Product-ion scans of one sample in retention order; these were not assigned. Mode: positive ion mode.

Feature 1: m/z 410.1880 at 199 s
108.9749;0.39
120.0765;0.19
136.0819;0.35
149.0224;0.30
152.1018;0.26
186.1009;0.38
197.1281;0.22
203.0618;0.21
206.0800;0.31
211.0872;0.22
231.1440;0.32
251.1406;0.26
256.0382;0.20
260.1767;0.19
266.1765;0.29
278.1016;0.35
282.1492;0.31
282.1711;0.23
308.1409;0.19
319.0663;0.34
323.1100;0.25
323.1207;0.21
323.1450;0.28
348.2303;1.00
350.2050;0.28
366.1989;0.20
387.2111;0.19
392.1051;0.20

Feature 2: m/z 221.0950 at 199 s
55.0524;0.05
79.0552;0.04
94.0651;0.05
95.9783;0.05
97.0779;0.04
103.0019;0.05
105.0703;0.05
106.0265;0.05
118.0425;0.05
120.0061;0.04
121.0044;0.04
121.0409;1.00
121.0631;0.07
134.1008;0.05
135.0432;0.05
139.0462;0.33
139.0516;0.32
139.0584;0.25
140.0842;0.15
146.0435;0.04
147.0632;0.06
161.1019;0.06
163.0829;0.04
163.1019;0.05
163.1320;0.08
176.1093;0.05
179.1033;0.06
193.1481;0.11

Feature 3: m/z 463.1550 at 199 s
108.0832;0.35
108.0890;0.57
134.0359;0.15
139.0319;0.15
167.0311;0.18
190.1210;0.47
190.1296;0.50
193.1351;0.16
200.0876;0.16
205.0453;0.22
208.1296;0.25
257.0446;0.21
274.9947;0.17
301.1412;0.19
316.0736;0.20
320.1394;0.18
346.0755;0.20
380.2302;0.20
381.9740;0.50
381.9883;0.35
386.2177;0.23
401.1759;1.00
402.1837;0.26
405.2484;0.21
409.2367;0.30
417.1887;0.25
420.0486;0.19
445.1817;0.18

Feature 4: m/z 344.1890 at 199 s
89.0624;0.25
98.0645;0.05
103.0485;0.05
112.1236;0.14
126.0572;0.17
127.0352;0.07
133.0885;0.32
144.0666;0.05
146.0801;0.06
149.0261;0.17
152.1053;0.05
165.1335;0.07
176.9622;0.16
176.9724;0.22
185.0762;0.05
204.9885;0.07
208.1360;0.13
216.9601;0.26
217.9675;0.15
220.9544;1.00
221.9608;0.20
226.1405;0.08
226.1494;0.06
244.1491;0.08
246.1167;0.05
261.9559;0.06
261.9674;0.12
303.2018;0.07

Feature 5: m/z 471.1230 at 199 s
100.1121;0.34
114.0911;0.43
139.0885;0.20
154.1227;0.21
176.0492;0.19
194.0721;0.38
196.1111;0.19
203.0548;0.25
210.1506;0.25
226.2024;0.24
258.0164;0.25
269.0933;0.27
275.0796;0.25
317.0883;0.82
318.0858;0.24
331.1063;0.34
336.1747;0.19
338.2265;0.28
339.0973;1.00
356.7196;0.24
361.1315;0.19
410.1939;0.33
427.2050;0.21
440.1264;0.50
441.1441;0.40
453.1478;0.26
453.3552;0.85
454.3218;0.21

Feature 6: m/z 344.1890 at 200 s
69.0397;0.10
73.0724;0.07
84.0483;0.08
89.0602;0.29
97.0267;0.06
123.0558;0.06
126.0530;0.32
126.0619;0.08
133.0864;0.26
149.0306;0.07
154.1284;0.05
176.9598;0.15
176.9681;0.14
200.1623;0.07
208.1360;0.20
215.9523;0.11
216.9570;0.08
217.0183;0.05
217.9674;0.19
220.9541;1.00
226.1499;0.06
227.1836;0.08
244.1504;0.07
261.9522;0.13
262.9569;0.06
308.1892;0.09
313.1216;0.07
326.1946;0.25

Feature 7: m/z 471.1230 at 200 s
114.0935;0.19
172.1130;0.19
176.0462;0.14
201.0442;0.16
210.1487;0.32
213.1132;0.21
227.1828;0.16
228.1611;0.15
231.2215;0.15
244.0086;0.15
244.2441;0.18
250.7454;0.15
280.9942;0.15
281.1027;0.26
288.2184;0.19
317.0869;1.00
321.2556;0.18
327.1978;0.21
339.1038;0.26
358.2627;0.19
358.2852;0.15
388.9790;0.15
435.3384;0.15
440.1277;0.21
442.1471;0.16
454.2054;0.32
454.3303;0.15
454.3555;0.44

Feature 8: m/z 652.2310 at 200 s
140.0789;0.07
155.0278;0.08
236.1323;1.00
237.1310;0.17
254.1342;0.14
269.2299;0.12
272.1508;0.31
290.1601;0.51
377.1374;0.06
404.1544;0.07
443.1850;0.06
472.1668;0.07
490.1970;0.10
491.2054;0.07
504.2256;0.08
522.2206;0.08
523.2132;0.11
523.2915;0.07
524.9454;0.07
535.8248;0.06
575.9644;0.07
616.2204;0.11
616.2472;0.13
617.2216;0.07
623.3885;0.07
634.2287;0.81
634.2466;0.22
635.2388;0.37

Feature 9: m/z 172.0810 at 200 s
71.9294;0.06
89.0408;0.07
90.9726;0.06
90.9804;0.03
91.0583;0.19
112.9576;0.09
115.0574;0.07
116.0602;0.05
119.0571;0.08
128.0524;0.08
128.0686;0.03
129.0639;0.09
129.0736;0.12
130.0777;0.04
131.0820;0.15
132.0891;0.04
144.0845;0.10
152.0715;0.05
154.0679;0.04
155.0608;0.03
155.0786;0.08
156.0761;0.04
156.0847;0.16
157.0908;1.00
158.0968;0.03
158.9670;0.04
170.0908;0.05
170.1084;0.10

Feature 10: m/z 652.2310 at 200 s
173.0568;0.09
233.0838;0.12
236.1236;0.14
236.1375;0.52
244.1588;0.09
254.1409;0.27
270.1445;0.08
272.1498;0.40
272.1651;0.14
290.1630;0.57
340.1616;0.09
397.4234;0.08
407.1388;0.10
412.1757;0.09
426.0679;0.26
456.1028;0.10
459.4518;0.08
488.0260;0.09
491.2150;0.13
504.2113;0.14
528.4121;0.09
553.2571;0.08
616.0297;0.11
616.3386;0.08
617.2482;0.11
634.2313;1.00
635.2400;0.22
643.2449;0.14

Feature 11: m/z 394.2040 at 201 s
110.0730;0.09
160.0725;0.08
163.0561;0.14
166.0268;0.08
167.0514;0.08
180.0733;0.12
182.1330;0.10
207.1399;0.10
215.0875;0.09
216.1250;0.09
219.1024;0.08
233.1352;0.09
234.1231;0.12
256.0442;0.09
260.0901;0.09
261.1125;0.09
266.1832;1.00
266.2013;0.16
272.0481;0.09
277.0297;0.09
283.3170;0.09
286.1131;0.11
291.0668;0.10
294.1872;0.11
296.0086;0.15
337.1025;0.28
363.7267;0.18
377.2062;0.35

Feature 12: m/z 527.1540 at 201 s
116.0778;0.22
155.0926;0.51
166.0836;0.24
169.0504;0.20
172.0395;0.37
183.1173;0.18
214.0835;0.30
216.0551;0.25
224.0353;0.17
226.1564;0.28
241.1915;0.32
249.0447;0.35
250.9845;0.18
300.1256;0.35
306.1386;0.31
306.7832;0.24
311.0254;0.20
331.1003;1.00
369.9904;0.19
380.1445;0.32
390.0885;0.25
393.7153;0.23
444.1642;0.31
461.0974;0.19
480.5522;0.18
487.1760;0.32
509.3873;0.21
510.2265;0.18

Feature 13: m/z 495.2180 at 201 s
70.0695;0.27
124.9991;0.27
166.0791;1.00
166.1211;0.41
210.1549;0.48
218.2120;0.48
222.1108;0.38
226.0479;0.32
235.1293;0.33
237.0135;0.40
239.0394;0.29
248.0710;0.34
252.0803;0.88
286.1165;0.62
299.1022;0.36
311.9465;0.33
337.1448;0.78
342.1271;0.34
363.0402;0.40
363.2417;0.29
378.2055;0.36
378.2393;0.73
405.1772;0.30
411.1261;0.33
412.9584;0.29
434.2164;0.34
477.2099;0.52
478.2462;0.49

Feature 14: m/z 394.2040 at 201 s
109.0661;0.11
125.1032;0.10
133.0987;0.10
175.1485;0.21
181.9310;0.22
203.0453;0.10
206.1505;0.10
215.1893;0.13
222.1525;0.11
244.1539;0.10
248.0857;0.14
250.1750;0.09
266.1863;1.00
274.0695;0.12
284.1376;0.10
297.1198;0.10
297.1492;0.14
309.0643;0.10
311.0645;0.26
312.0566;0.09
326.0551;0.10
333.1006;0.17
338.1721;0.11
359.1576;0.10
367.1149;0.16
373.1797;0.11
376.1885;0.21
376.2252;0.09

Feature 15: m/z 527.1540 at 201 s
116.0191;0.40
140.0696;0.37
168.1106;0.32
169.0391;0.53
185.1364;0.32
204.0666;0.37
210.0949;0.70
224.1764;0.40
285.1074;0.56
300.0855;0.38
305.1576;0.41
307.0817;0.37
311.6677;0.43
329.0725;0.41
331.1039;1.00
331.1164;0.42
337.0583;0.34
367.1035;0.95
377.0752;0.55
384.7024;0.50
385.0909;0.35
386.2018;0.37
400.1642;0.43
421.1154;0.41
458.0279;0.61
466.2715;0.38
517.1248;0.40
519.7628;0.69

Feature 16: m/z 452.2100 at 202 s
120.0830;0.25
126.0542;0.49
161.0261;0.34
216.0087;0.57
228.1208;0.27
230.1148;0.25
252.9075;0.34
254.0769;0.50
256.1570;0.28
259.0672;0.33
265.1471;0.32
282.1129;0.25
288.9906;0.33
291.1472;0.26
293.1762;0.25
294.0759;0.25
305.0086;0.27
308.0979;0.37
329.1077;0.50
336.1921;0.27
352.2208;1.00
355.1561;0.50
367.1899;0.42
417.2893;0.31
434.2155;0.33
435.2395;0.57
435.2833;0.51
452.2072;0.56

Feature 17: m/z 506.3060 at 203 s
104.1057;0.25
109.0291;0.23
165.9825;0.52
171.0834;0.34
201.0562;0.28
211.0419;0.27
222.1086;0.25
235.1416;0.48
244.2574;0.31
281.1082;0.44
286.1741;0.60
288.1411;0.84
296.0854;0.26
315.1412;0.29
320.0934;0.28
321.0270;0.25
321.3464;0.63
331.0461;0.36
343.1524;0.32
348.2036;0.32
363.1657;0.29
405.2627;0.49
432.7820;0.43
471.2341;0.32
475.0945;1.00
479.7786;0.24
490.2230;0.24
490.2447;0.34

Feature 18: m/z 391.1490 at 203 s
120.0830;1.00
130.0674;0.27
136.0777;0.16
140.0698;0.16
174.1334;0.30
177.0504;0.17
200.1357;0.20
217.0912;0.23
217.1096;0.16
218.1276;0.26
245.0602;0.30
247.0536;0.21
247.1084;0.16
250.1788;0.17
252.0615;0.23
261.0002;0.18
262.0733;0.16
270.1501;0.24
272.1600;0.16
283.0873;0.18
293.1597;0.63
299.0732;0.19
303.0948;0.18
305.9872;0.19
308.1740;0.21
310.1030;0.33
319.1271;0.21
374.0621;0.20

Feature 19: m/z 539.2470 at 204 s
131.0835;0.37
148.0573;0.39
191.0880;1.00
232.1334;0.50
237.1252;0.37
241.1608;0.37
275.1101;0.37
276.9468;0.41
279.2904;0.56
306.1375;0.37
314.1130;0.37
323.0952;0.37
341.0860;0.52
350.1078;0.44
351.0570;0.41
353.1961;0.41
355.0619;0.39
359.2403;0.50
370.2140;0.61
398.0235;0.37
432.1763;0.39
433.2695;0.37
439.1159;0.63
441.1117;0.48
452.4838;0.52
479.2477;0.37
523.8624;0.46
530.2232;0.57

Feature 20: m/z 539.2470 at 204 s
164.1141;0.83
169.0988;0.88
177.0090;0.48
197.1260;0.52
213.1229;1.00
247.1148;0.45
253.0693;0.62
272.1630;0.50
299.1492;0.60
305.1819;0.67
320.0646;0.48
325.1919;0.55
327.0461;0.71
349.9483;0.48
358.0753;0.48
365.9263;0.81
375.9713;0.48
380.4128;0.50
392.2189;0.57
402.0788;0.57
426.1435;0.91
429.2938;0.57
446.1062;0.60
454.1030;0.50
455.1505;0.64
465.7368;0.52
485.1848;0.57
521.2678;0.50

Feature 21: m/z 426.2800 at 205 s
83.0933;0.08
97.0638;0.08
100.1119;1.00
115.0876;0.11
135.0846;0.06
156.1176;0.22
185.0680;0.07
187.0667;0.07
207.1083;0.09
221.0578;0.10
222.0971;0.06
243.1412;0.07
277.1056;0.06
283.1546;0.09
295.0571;0.08
299.1967;0.09
301.0504;0.07
305.0390;0.07
314.2478;0.07
324.8649;0.07
325.0948;0.07
325.1949;0.12
349.0683;0.14
363.2082;0.07
367.1714;0.07
381.1842;0.06
383.1466;0.08
391.2321;0.21

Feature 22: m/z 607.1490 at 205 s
151.0380;0.03
155.0742;0.05
284.0689;0.05
321.1233;0.03
323.2310;0.04
325.0713;1.00
326.0736;0.11
349.0681;0.19
379.0679;0.05
379.0856;0.10
392.0855;0.06
397.0992;0.07
402.6552;0.03
409.0917;0.15
410.1009;0.03
425.1445;0.03
427.1010;0.36
427.1190;0.07
429.1356;0.06
432.1777;0.03
445.1171;0.11
450.1730;0.03
490.0437;0.04
549.1280;0.03
550.9991;0.04
589.2109;0.04
590.3255;0.05
607.1522;0.05

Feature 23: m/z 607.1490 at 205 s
151.0399;0.04
295.0475;0.02
295.0604;0.10
295.0685;0.04
297.0760;0.02
325.0738;1.00
326.0717;0.16
332.9467;0.04
332.9891;0.03
349.0654;0.15
349.0793;0.09
379.0875;0.07
391.0872;0.06
409.0722;0.02
409.0999;0.22
410.0967;0.06
412.1226;0.03
422.0522;0.02
427.1047;0.22
428.0981;0.05
433.6587;0.03
446.1248;0.02
487.1135;0.03
487.1382;0.04
488.2309;0.02
533.0658;0.03
535.1426;0.03
553.1720;0.02

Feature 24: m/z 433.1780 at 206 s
70.0656;0.55
108.0450;0.37
135.0836;1.00
161.0697;0.37
164.0704;0.37
173.1273;0.40
182.1343;0.40
187.0944;0.90
228.1124;0.60
248.1097;0.60
263.0999;0.42
299.1893;0.40
302.0563;0.38
304.8024;0.50
310.9953;0.43
322.2023;0.45
327.9357;0.52
330.0476;0.50
332.9466;0.42
338.0982;0.43
351.8010;0.67
360.1124;0.37
372.2276;0.60
405.0773;0.47
405.1809;0.50
415.2163;0.55
416.2409;0.82
416.2686;0.43

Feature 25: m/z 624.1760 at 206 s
161.0197;0.03
284.0528;0.03
295.0682;0.06
312.8837;0.03
325.0717;1.00
326.0761;0.28
349.0704;0.19
349.0927;0.07
351.0720;0.05
379.0756;0.08
379.0957;0.05
382.7670;0.04
391.0776;0.15
392.0937;0.04
409.0937;0.52
410.0964;0.07
427.0881;0.20
427.1025;0.73
445.1133;0.38
446.1164;0.11
451.1114;0.04
463.2220;0.05
472.9121;0.04
487.1254;0.26
528.1387;0.03
544.2318;0.03
607.1655;0.59
608.1661;0.15

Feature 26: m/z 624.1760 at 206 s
157.1079;0.03
283.0746;0.06
295.0608;0.10
295.0788;0.05
305.2496;0.05
325.0692;1.00
325.0839;0.40
326.0667;0.08
326.0827;0.12
331.3773;0.03
341.0652;0.03
349.0673;0.17
352.1013;0.03
379.0798;0.10
391.0836;0.15
409.0920;0.28
410.0965;0.04
427.1021;0.79
428.1059;0.12
445.1139;0.25
446.1206;0.11
462.3542;0.06
487.1206;0.13
487.1330;0.06
544.0966;0.05
607.1619;0.73
607.2045;0.04
608.1688;0.20

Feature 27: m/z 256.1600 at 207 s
67.0608;0.15
95.0865;1.00
96.0898;0.10
103.0518;0.06
104.0285;0.05
109.9883;0.06
111.0727;0.08
111.0971;0.07
112.1103;0.13
114.0940;0.08
127.9884;0.05
130.0670;0.07
138.0892;0.21
140.0683;0.11
150.9764;0.11
159.0401;0.05
159.0724;0.07
160.1152;0.09
169.0787;0.09
174.0555;0.18
174.1224;0.07
184.0396;0.10
187.1046;0.05
193.0483;0.08
197.0269;0.08
198.0956;0.06
224.1387;0.08
256.1566;0.06

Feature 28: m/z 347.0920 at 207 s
96.0819;0.24
97.0966;0.47
109.0374;0.33
109.0657;0.32
113.1127;0.28
121.0331;0.35
136.0699;0.35
140.1098;0.60
150.9685;0.27
158.1061;0.27
161.0296;0.24
163.0418;0.25
166.0374;0.26
175.0795;0.35
204.0243;0.24
205.1060;0.27
221.0581;0.42
230.0815;0.42
231.0890;0.72
265.1245;0.67
277.2049;0.34
286.1652;0.35
287.1443;0.28
289.1406;1.00
301.0793;0.50
329.0865;0.42
329.1076;0.63
330.2104;0.26

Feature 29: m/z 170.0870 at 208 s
67.0503;0.06
68.9539;0.05
77.0345;0.11
79.0039;0.05
79.0513;0.11
79.0573;0.07
88.9792;0.17
93.0659;0.05
107.0869;0.06
109.1021;0.18
110.0587;0.05
115.0567;0.05
124.0766;0.08
124.1078;0.10
127.0559;0.05
128.0576;0.12
128.0651;0.14
134.0950;0.12
135.0862;0.06
152.1102;1.00
153.1098;0.09
156.0676;0.06

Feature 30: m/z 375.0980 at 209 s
108.0514;0.10
115.0980;0.12
120.0869;0.10
139.0747;0.09
151.0509;0.11
154.0881;0.09
156.0603;0.09
162.9940;0.09
176.0918;0.13
181.0170;0.12
199.0221;0.14
199.0949;1.00
199.1046;0.34
200.0988;0.23
221.0532;0.10
229.0817;0.14
238.1162;0.09
240.1208;0.09
241.1074;0.63
248.1017;0.24
260.1375;0.09
271.1164;0.12
277.0882;0.21
289.0313;0.09
295.1227;0.13
313.1315;0.15
316.0197;0.10
357.1251;0.12

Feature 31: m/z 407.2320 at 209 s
84.0457;0.37
100.0822;0.37
105.0718;0.58
114.0566;0.42
152.0733;0.51
188.1103;0.40
195.0581;0.42
210.0770;0.40
211.0493;0.49
235.1248;0.40
246.0947;0.42
249.1294;0.84
261.1104;0.58
276.1076;0.44
286.7855;0.42
291.0897;0.39
305.1672;0.46
324.1650;0.39
326.1668;0.40
345.2363;0.42
357.1081;0.47
361.1103;0.42
361.1397;0.53
363.1570;1.00
377.1899;0.60
378.1746;0.49
390.2258;0.40
391.1895;0.68

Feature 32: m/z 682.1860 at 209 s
133.0674;0.07
226.1612;0.09
281.0524;0.09
323.1556;0.09
325.0618;0.30
325.0745;0.71
327.0981;0.08
328.7268;0.07
361.0718;0.06
369.2950;0.06
379.0875;0.11
409.0924;0.19
410.1010;0.06
427.1024;0.41
428.1023;0.10
445.1160;0.17
487.1319;0.10
488.1364;0.06
555.4329;0.09
565.1843;0.07
590.1769;0.06
604.0635;0.12
607.1611;1.00
608.1649;0.33
609.1741;0.11
616.3980;0.15
623.2761;0.07
646.1834;0.07

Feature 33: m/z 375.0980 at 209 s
115.0316;0.14
121.0744;0.40
139.0677;0.19
157.0043;0.21
161.1161;0.15
162.9990;0.26
174.0271;0.13
199.0223;0.17
199.0943;1.00
221.0461;0.39
222.1160;0.13
226.0481;0.24
231.0682;0.15
236.0855;0.15
241.1053;0.54
246.9713;0.16
248.0992;0.19
259.0734;0.33
262.0711;0.16
270.1463;0.28
271.1159;0.24
280.1108;0.13
294.2034;0.26
295.0165;0.16
301.1318;0.16
311.0940;0.14
317.0883;0.25
341.2349;0.18

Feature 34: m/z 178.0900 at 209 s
55.0540;0.04
55.9349;0.05
75.0169;0.05
77.0423;0.08
79.0520;0.04
91.0557;0.04
92.0531;0.05
92.0596;0.07
94.0300;0.04
96.0457;1.00
96.9586;0.04
96.9640;0.06
97.0393;0.05
97.0466;0.04
103.0228;0.10
103.0543;0.17
105.0342;0.42
116.0508;0.04
118.0624;0.08
120.0831;0.07
130.0618;0.05
133.0520;0.05
135.0141;0.07
137.0697;0.05
152.0506;0.05
163.0336;0.05
164.0493;0.06
164.0746;0.04

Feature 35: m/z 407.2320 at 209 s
83.0152;0.35
97.0394;0.30
111.0549;0.28
127.0773;0.49
129.1031;0.37
131.1332;0.39
153.0820;0.30
158.1548;0.36
193.0844;0.31
228.0811;0.32
235.1065;0.36
236.1283;0.44
242.0778;0.28
245.0678;0.28
247.0499;0.41
261.0060;0.73
262.1530;0.28
264.1440;0.36
267.0849;0.57
278.1440;0.36
304.1570;1.00
305.0883;0.33
305.1511;0.28
319.1405;0.62
363.1535;0.70
389.0495;0.32
390.1871;0.35
390.2374;0.40

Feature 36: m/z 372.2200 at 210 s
114.0915;1.00
115.0745;0.02
115.0941;0.06
123.0547;0.02
127.0717;0.02
131.1165;0.07
132.1017;0.03
139.0780;0.02
142.1221;0.02
157.0717;0.04
180.1397;0.02
182.0670;0.02
196.1437;0.02
197.1626;0.02
200.1306;0.03
210.1561;0.05
224.1292;0.02
226.1867;0.02
226.1968;0.03
227.1770;0.41
228.1523;0.07
228.1671;0.17
229.1610;0.05
241.1006;0.02
243.1172;0.02
245.1865;0.04
292.1018;0.03
352.1479;0.02

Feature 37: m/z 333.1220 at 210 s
86.0987;0.26
97.1049;0.21
105.0657;0.23
119.0870;0.26
128.0577;0.43
137.0953;0.25
149.0204;0.33
151.0447;0.23
156.0785;0.21
157.0484;0.23
157.0790;0.21
167.0924;0.22
169.0363;0.24
172.1129;0.21
189.0246;0.21
213.0685;0.21
215.1476;0.33
216.1383;0.46
222.0924;0.35
240.1293;0.63
249.0932;0.31
252.0913;0.43
261.1314;0.86
269.2258;0.26
273.1211;0.21
275.1470;1.00
276.0392;0.37
278.1508;0.66

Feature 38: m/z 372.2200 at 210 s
83.0495;0.02
96.0820;0.03
99.0449;0.03
100.1142;0.03
114.0924;1.00
115.0955;0.06
130.0687;0.02
131.1199;0.05
132.1116;0.01
142.1232;0.01
169.0546;0.03
182.1588;0.03
194.0864;0.02
197.1286;0.01
202.2227;0.02
206.1162;0.04
209.1720;0.02
210.1442;0.02
210.1547;0.03
227.0690;0.02
227.1763;0.33
228.1603;0.25
244.2033;0.02
245.0954;0.02
277.1092;0.02
329.1592;0.01
354.1444;0.02
354.2588;0.02

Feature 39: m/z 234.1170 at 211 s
86.0957;0.07
95.0068;0.07
106.0779;0.17
108.0805;0.08
110.0693;0.09
112.9943;0.12
116.0507;0.16
118.9701;0.10
118.9983;0.10
121.0617;0.12
129.0688;0.09
132.0732;0.10
133.0692;0.16
134.0583;1.00
134.8955;0.07
135.0378;0.15
135.0568;0.15
136.9899;0.07
138.9644;0.08
144.0750;0.11
152.0737;0.55
152.1114;0.20
152.9076;0.16
156.9510;0.10
160.1072;0.09
164.0745;0.11
176.1366;0.09
199.1198;0.07

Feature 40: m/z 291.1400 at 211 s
77.0373;0.05
82.0598;0.05
83.0839;0.11
83.0939;0.07
93.0419;0.05
96.0806;0.05
105.0415;0.08
112.1128;1.00
130.0665;0.05
132.9740;0.05
134.0642;0.05
148.0721;0.09
154.1264;0.11
158.0877;0.04
161.0679;0.08
164.0814;0.05
176.1070;0.05
187.0546;0.06
192.1165;0.07
208.9085;0.05
210.0482;0.05
210.1116;0.04
213.0758;0.09
213.1629;0.05
231.8634;0.04
236.0576;0.05
249.1614;0.05
273.1537;0.05

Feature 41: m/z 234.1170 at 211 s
56.9694;0.04
98.0567;0.05
103.0579;0.05
106.0700;0.10
107.0450;0.07
107.0518;0.25
109.0740;0.05
110.9757;0.08
117.0573;0.05
120.0386;0.05
123.0498;0.04
124.0769;0.04
130.0776;0.10
132.0497;0.05
134.0598;1.00
135.0406;0.14
135.0517;0.08
135.0644;0.10
136.0843;0.05
152.0722;0.17
161.0850;0.05
168.0065;0.05
175.0522;0.07
175.0960;0.13
175.1087;0.08
188.0715;0.10
188.1324;0.08
206.1076;0.08

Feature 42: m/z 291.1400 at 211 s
83.0893;0.10
105.0749;0.06
110.0678;0.06
111.0621;0.04
112.0751;0.04
112.1129;1.00
112.1193;0.26
113.1164;0.10
116.0997;0.04
122.0559;0.07
127.1068;0.06
142.0748;0.04
145.0846;0.06
146.0601;0.18
152.0654;0.07
152.0753;0.13
164.0741;0.11
175.0741;0.07
183.0191;0.05
187.0902;0.05
188.1411;0.05
191.0489;0.05
192.1138;0.04
192.1485;0.05
210.0780;0.05
210.1124;0.09
211.1781;0.04
256.0838;0.06

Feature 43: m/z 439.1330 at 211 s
96.0844;0.61
110.0693;0.35
114.0937;0.35
117.0669;0.37
122.0660;0.58
128.0704;0.82
128.0786;0.53
152.0627;0.39
188.0914;0.35
197.0511;0.40
219.0788;0.47
225.0504;0.58
249.8767;0.44
265.0876;0.39
274.1339;0.82
289.0631;0.66
289.1382;0.39
293.1075;0.45
309.1945;0.63
316.0938;0.40
323.0996;0.74
324.1591;1.00
329.1216;0.50
333.1879;0.58
337.0263;0.39
349.1097;0.47
421.2261;0.44
425.0372;0.50

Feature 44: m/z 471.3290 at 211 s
114.0925;0.97
127.0116;0.35
144.0804;0.68
146.0865;1.00
153.0799;0.59
170.0797;0.35
179.0665;0.39
189.0956;0.38
203.9920;0.56
228.1583;0.61
228.1708;0.45
237.1395;0.39
247.9803;0.77
251.9812;0.73
261.1320;0.56
276.9805;0.38
310.0192;0.66
313.1193;0.37
322.2377;0.42
326.2810;0.66
343.0737;0.54
344.1765;0.42
376.1384;0.52
389.0907;0.38
435.3495;0.77
453.3400;0.65
454.2185;0.38
455.2455;0.66

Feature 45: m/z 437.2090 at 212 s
86.0976;0.51
135.0489;0.43
157.0134;0.47
172.1071;0.57
196.0630;0.43
199.0644;0.41
203.1129;0.47
209.0756;0.49
213.0609;0.51
214.0878;1.00
236.8623;0.87
253.1106;0.43
264.1158;0.57
267.1693;0.43
285.1208;0.60
287.1484;0.47
309.7009;0.53
311.1026;0.43
332.1913;0.62
333.1505;0.51
338.7484;0.53
362.1732;0.74
375.1735;0.60
378.1682;0.43
407.2603;0.83
416.2302;0.43
420.2623;0.43
437.2038;0.84

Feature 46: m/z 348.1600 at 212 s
111.0540;0.21
112.1100;0.20
113.9694;0.20
114.0936;0.40
115.0194;1.00
117.0569;0.16
119.0520;0.18
150.9769;0.19
151.0392;0.22
164.1077;0.21
168.0441;0.20
185.1010;0.23
186.9960;0.22
190.0451;0.29
200.0829;0.19
222.1601;0.17
222.9936;0.18
229.0868;0.20
235.0861;0.33
239.0962;0.35
244.9199;0.18
248.0940;0.26
260.9477;0.17
262.1822;0.18
317.1903;0.19
331.1204;0.30
331.1582;0.18
344.6659;0.52

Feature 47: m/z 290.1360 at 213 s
70.9798;0.40
91.0604;1.00
92.0611;0.40
101.0218;0.72
110.8768;0.47
112.1092;0.98
113.0610;0.40
114.9834;0.59
116.9666;0.72
127.0720;0.40
128.0832;0.42
129.0201;0.64
146.1000;0.53
160.0761;0.64
161.0339;0.45
163.0620;0.85
171.0395;0.40
173.0819;0.49
174.0347;0.53
188.1475;0.68
190.0904;0.57
196.0856;0.75
208.1066;0.43
226.1429;0.42
240.0504;0.64
249.0591;0.45
256.1869;0.89
273.1571;0.42

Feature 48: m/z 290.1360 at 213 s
98.0925;0.41
99.0502;0.51
122.1049;0.69
124.0873;0.39
131.0392;0.61
132.0877;0.47
135.0961;0.67
147.0785;0.39
162.0517;0.75
167.9161;0.53
174.0042;0.49
180.1333;0.47
191.0630;0.43
191.0781;1.00
201.0615;0.47
202.1111;0.39
208.0609;0.39
214.0291;0.47
223.0876;0.80
226.1624;0.39
230.1065;0.47
245.1677;0.69
247.1151;0.90
267.1034;0.43
268.8205;0.41
272.1303;0.41
273.1321;0.43
290.1389;0.63

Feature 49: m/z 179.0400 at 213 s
55.9390;0.05
56.9674;0.04
56.9724;0.09
76.0209;0.08
77.0334;0.19
77.0419;0.66
79.0580;0.06
91.0503;0.05
92.0629;0.06
96.0819;0.04
96.9659;0.06
97.9646;0.05
98.9630;0.04
103.0533;0.11
103.0609;0.05
103.8911;0.05
105.0137;0.04
105.0349;1.00
109.0718;0.09
117.0657;0.09
121.0647;0.05
121.0895;0.06
123.0444;0.04
123.0483;0.10
149.9839;0.05
165.0633;0.09

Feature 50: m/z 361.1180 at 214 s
86.0973;0.26
98.0524;0.27
120.0785;0.29
130.0379;0.26
144.0755;0.33
146.0715;0.36
151.0835;0.32
152.0665;0.34
163.0719;0.28
166.1289;0.31
189.0813;0.42
203.0824;0.29
206.9742;0.32
208.1404;0.27
213.1354;0.58
227.0711;0.32
231.0794;0.49
257.0237;0.27
259.1249;0.30
261.1354;0.47
262.1130;0.48
272.1043;0.36
278.8641;0.33
280.1278;0.58
299.1518;1.00
343.1547;0.42
344.1870;0.41
344.2161;0.30

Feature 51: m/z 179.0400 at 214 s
55.9303;0.06
77.0403;0.46
78.9534;0.06
79.0498;0.06
79.0548;0.11
79.0589;0.05
80.0498;0.05
92.0071;0.06
92.9745;0.18
93.0669;0.05
94.0254;0.06
96.9383;0.34
96.9582;0.15
103.0526;0.12
105.0330;1.00
105.0410;0.34
105.0692;0.07
106.0379;0.14
119.0528;0.19
121.0651;0.22
152.0645;0.18
163.0040;0.07
164.1087;0.06

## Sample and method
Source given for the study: cover crops
Preparation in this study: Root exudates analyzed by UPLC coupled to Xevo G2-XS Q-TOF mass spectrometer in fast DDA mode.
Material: root exudate
Dataset: CoverCrop RootExudates LCMS/MS DDA
